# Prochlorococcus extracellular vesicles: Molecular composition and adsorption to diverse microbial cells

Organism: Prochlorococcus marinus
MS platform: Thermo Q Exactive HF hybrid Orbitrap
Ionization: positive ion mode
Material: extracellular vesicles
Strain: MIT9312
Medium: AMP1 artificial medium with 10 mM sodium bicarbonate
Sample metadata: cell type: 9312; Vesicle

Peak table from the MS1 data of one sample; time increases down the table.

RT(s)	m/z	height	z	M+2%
1069	212.164	4.3e4	-	-
1070	96.081	5.1e4	-	-
1070	189.113	4.8e4	-	-
1074	181.041	4.6e4	-	-
1075	171.149	3.8e5	1	-
1076	403.959	7.6e4	-	-
1076	587.453	4.2e4	-	-
1077	199.006	1.5e5	-	-
1077	142.119	5.7e4	-	-
1077	384.927	5.6e4	-	-
1077	437.997	5.2e4	-	-
1078	277.976	5.3e4	-	-
1078	344.001	5.1e4	-	-
1078	479.878	4.3e4	-	-
1079	354.337	1.9e5	-	-
1080	199.180	7.7e4	-	-
1081	237.987	1.4e5	-	-
1081	344.935	8.2e4	-	-
1081	500.863	4.4e4	-	-
1084	239.021	2.7e5	-	-
1084	454.929	6.8e4	-	-
1084	556.813	4.4e4	-	-
1086	231.983	1.8e5	-	-
1086	223.977	4.9e4	-	-
1086	242.000	4.2e4	-	-
1087	276.975	3.4e5	-	-
1087	241.019	1.2e5	-	-
1087	357.981	8.7e4	-	-
1087	281.946	7.4e4	-	-
1087	443.913	4.2e4	-	-
1088	260.964	7.1e4	-	-
1089	212.986	1.0e5	-	-
1089	202.040	5.2e4	-	-
1090	444.911	4.3e4	-	-
1091	104.082	6.7e5	-	-
1091	187.126	4.4e4	-	-
1092	261.961	8.2e4	-	-
1092	343.005	4.6e4	-	-
1092	99.069	4.5e4	-	-
1093	140.067	1.1e5	-	-
